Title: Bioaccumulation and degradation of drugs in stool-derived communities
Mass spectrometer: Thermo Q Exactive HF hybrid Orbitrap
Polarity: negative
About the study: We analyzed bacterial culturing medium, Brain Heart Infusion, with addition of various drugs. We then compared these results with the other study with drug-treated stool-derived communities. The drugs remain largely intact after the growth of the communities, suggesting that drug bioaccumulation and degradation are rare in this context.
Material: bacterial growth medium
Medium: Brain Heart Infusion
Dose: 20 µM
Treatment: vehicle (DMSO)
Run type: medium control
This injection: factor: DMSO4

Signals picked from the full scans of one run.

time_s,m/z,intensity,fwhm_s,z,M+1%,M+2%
170,374.169,7.3e5,2,-,-,-
170,293.099,7.2e5,2,-,-,-
170,145.551,6.5e5,2,-,-,-
170,146.542,6.4e5,2,-,-,-
170,279.018,6.3e5,2,-,-,-
170,191.032,5.5e5,4,-,-,-
170,297.086,4.9e5,3,-,-,-
170,95.024,4.7e5,2,-,-,-
170,502.216,4.1e5,3,-,-,-
170,393.994,3.5e5,2,-,-,-
170,132.042,3.0e5,2,-,-,-
170,94.994,2.9e5,3,-,-,-
170,286.974,2.7e5,2,-,-,-
170,335.146,2.2e5,3,-,-,-
170,357.226,2.0e5,5,-,-,-
170,148.061,1.9e5,3,-,-,-
170,333.093,1.8e5,2,-,-,-
170,529.264,1.7e5,4,-,-,-
170,296.027,1.4e5,2,-,-,-
170,239.077,1.4e6,2,-,-,-
170,258.110,6.5e5,3,-,-,-
170,361.102,6.2e5,1,-,-,-
170,193.035,6.1e5,5,-,-,-
170,602.196,6.0e5,2,-,-,-
170,345.141,5.1e5,2,-,-,-
170,253.014,4.1e5,2,-,-,-
170,289.067,3.6e5,3,-,-,-
170,160.061,3.3e5,4,-,-,-
170,262.057,2.9e5,5,-,-,-
170,199.072,2.5e5,3,-,-,-
170,205.976,2.0e5,2,-,-,-
170,299.136,1.7e5,2,-,-,-
170,174.088,9.4e5,2,-,-,-
170,456.210,7.1e5,2,-,-,-
170,337.125,3.4e5,3,-,-,-
170,459.137,2.6e5,2,-,-,-
170,409.146,2.4e5,2,-,-,-
170,173.093,2.1e5,1,-,-,-
170,416.179,2.0e5,4,-,-,-
170,688.316,1.7e5,2,-,-,-
170,190.066,1.4e5,3,-,-,-
170,262.093,1.3e5,2,-,-,-
171,190.968,1.2e6,3,-,-,-
171,318.131,1.2e6,3,1,11,-
171,393.152,7.3e5,4,1,21,-
171,202.083,7.1e5,3,-,-,-
171,343.210,5.3e5,2,-,-,-
171,324.168,3.6e5,3,-,-,-
171,444.210,3.3e5,7,-,-,-
171,187.108,1.8e5,14,-,-,-
171,233.154,1.3e5,3,-,-,-
171,523.325,1.0e6,3,1,30,-
171,171.006,7.6e5,2,-,-,-
171,308.099,5.9e5,2,-,-,-
171,293.049,5.5e5,2,-,-,-
171,329.220,5.3e5,5,-,-,-
171,235.076,3.6e5,2,-,-,-
171,98.024,2.1e5,17,-,-,-
171,313.152,1.9e5,3,-,-,-
171,215.032,1.9e5,2,-,-,-
171,423.153,1.7e5,2,-,-,-
172,210.991,1.1e6,2,-,-,-
172,315.204,8.1e5,3,-,-,-
172,511.098,5.4e5,2,-,-,-
172,559.200,5.2e5,2,-,-,-
172,415.231,4.6e5,3,-,-,-
172,513.123,3.9e5,2,-,-,-
172,701.273,3.8e5,2,-,-,-
172,385.173,3.7e5,2,-,-,-
172,601.212,3.6e5,2,-,-,-
172,473.163,3.6e5,2,-,-,-
172,537.168,3.1e5,2,-,-,-
172,343.235,2.2e5,2,-,-,-
172,415.183,1.9e5,6,-,-,-
172,401.216,1.7e5,10,-,-,-
172,201.135,1.7e5,2,-,-,-
172,367.136,1.6e5,2,-,-,-
172,504.232,1.6e5,2,-,-,-
172,561.215,1.5e5,2,-,-,-
172,291.120,1.5e5,3,-,-,-
172,99.925,1.4e5,2,-,-,-
172,341.109,1.3e6,2,1,11,-
172,589.210,1.2e6,2,1,23,-
172,545.184,1.0e6,2,-,-,-
172,377.086,1.0e6,2,1,16,33
172,547.226,7.7e5,3,2,68,-
172,228.064,6.7e5,3,-,-,-
172,459.045,6.1e5,2,1,22,-
172,250.093,5.8e5,4,-,-,-
172,276.120,4.7e5,4,-,-,-
172,96.778,4.5e5,2,-,-,-
172,401.168,3.9e5,3,-,-,-
172,96.780,3.7e5,2,-,-,-
172,173.926,3.3e5,3,-,-,-
172,122.071,2.5e5,2,-,-,-
172,311.038,2.3e5,2,-,-,-
172,592.210,2.2e5,2,-,-,-
172,166.062,2.1e5,2,-,-,-
172,622.221,2.0e5,2,-,-,-
172,618.236,1.9e5,2,-,-,-
172,190.928,1.6e5,4,-,-,-
172,688.173,1.6e5,2,-,-,-
172,475.131,1.4e5,2,-,-,-
172,532.226,1.3e5,3,-,-,-
172,218.030,1.3e5,3,-,-,-
172,558.216,1.1e6,2,-,-,-
172,431.104,1.1e6,3,1,13,-
172,354.178,8.2e5,3,1,16,-
172,722.302,6.5e5,2,1,34,-
172,419.179,4.9e5,3,-,-,-
172,598.285,4.3e5,2,-,-,-
172,414.200,3.5e5,2,-,-,-
172,373.192,3.3e5,3,-,-,-
172,167.997,2.8e5,2,-,-,-
172,166.965,2.3e5,4,-,-,-
172,533.136,2.1e5,2,-,-,-
172,168.043,2.0e5,2,-,-,-
172,358.173,2.0e5,2,-,-,-
172,304.145,1.7e5,2,-,-,-
172,395.131,1.6e5,2,-,-,-
172,373.221,1.6e5,3,-,-,-
172,557.258,1.6e5,2,-,-,-
172,729.342,1.6e5,3,-,-,-
172,159.077,1.5e5,2,-,-,-
172,320.146,1.5e5,2,-,-,-
172,521.173,1.3e5,2,-,-,-
172,129.936,1.3e5,3,-,-,-
173,547.200,1.2e6,3,-,-,-
173,433.194,8.8e5,2,-,-,-
173,304.115,6.1e5,2,-,-,-
173,518.173,5.5e5,2,-,-,-
173,543.691,3.0e5,3,2,34,-
173,276.139,2.9e5,2,-,-,-
173,396.189,2.4e5,2,-,-,-
173,587.268,2.1e5,4,-,-,-
173,382.173,1.9e5,3,-,-,-
173,422.178,1.4e5,2,-,-,-
173,272.173,1.3e6,3,1,14,-
173,323.029,7.0e5,3,-,-,-
173,473.091,5.5e5,2,-,-,-
173,178.072,4.4e5,2,-,-,-
173,544.226,3.9e5,2,-,-,-
173,329.147,3.5e5,2,-,-,-
173,460.205,3.4e5,7,-,-,-
173,547.289,2.3e5,2,-,-,-
173,343.162,2.3e5,2,-,-,-
173,447.173,2.2e5,5,-,-,-
173,348.141,2.1e5,2,-,-,-
173,375.152,2.0e5,3,-,-,-
173,416.251,1.5e5,2,-,-,-
173,487.216,1.4e5,5,-,-,-
173,400.231,1.2e5,2,-,-,-
174,246.109,6.1e5,2,-,-,-
174,253.131,5.9e5,2,-,-,-
174,677.339,3.6e5,2,-,-,-
174,405.071,2.6e5,3,-,-,-
174,206.067,2.6e5,5,-,-,-
174,420.236,1.9e5,3,-,-,-
174,320.062,1.5e5,3,-,-,-
174,218.067,1.4e5,2,-,-,-
174,453.211,1.3e5,3,-,-,-
174,489.204,1.2e5,2,-,-,-
174,161.056,8.6e5,3,-,-,-
174,115.003,8.6e5,2,-,-,-
174,537.063,6.1e5,1,-,-,-
174,114.019,4.9e5,3,-,-,-
174,133.027,4.2e5,2,-,-,-
174,415.124,3.3e5,2,-,-,-
174,371.157,3.2e5,2,-,-,-
174,236.023,3.0e5,2,-,-,-
174,85.028,2.5e5,5,-,-,-
174,71.013,1.5e5,5,-,-,-
174,329.194,1.2e5,2,-,-,-
175,190.968,1.2e6,2,-,-,-
175,483.294,1.0e6,2,1,24,-
175,308.162,5.1e5,2,-,-,-
175,197.895,4.7e5,3,-,-,-
175,185.056,4.7e5,2,-,-,-
175,257.126,4.6e5,3,-,-,-
175,373.066,4.1e5,2,-,-,-
175,355.103,3.1e5,2,-,-,-
175,543.243,2.5e5,2,-,-,-
175,310.152,1.7e5,2,-,-,-
175,322.045,1.3e6,3,1,10,-
175,196.950,1.1e6,2,-,-,-
175,202.083,6.9e5,3,-,-,-
175,342.143,6.5e5,2,-,-,-
175,294.928,4.9e5,2,-,-,-
175,488.878,4.5e5,2,-,-,-
175,420.022,4.4e5,3,-,-,-
175,158.925,4.2e5,2,-,-,-
175,581.271,3.9e5,2,-,-,-
175,178.940,3.7e5,2,-,-,-
175,257.114,3.6e5,2,-,-,-
175,264.147,3.2e5,2,-,-,-
175,301.188,3.1e5,4,-,-,-
175,559.237,2.7e5,3,-,-,-
175,73.230,1.8e5,2,-,-,-
175,443.191,1.7e5,2,-,-,-
175,73.232,1.6e5,2,-,-,-
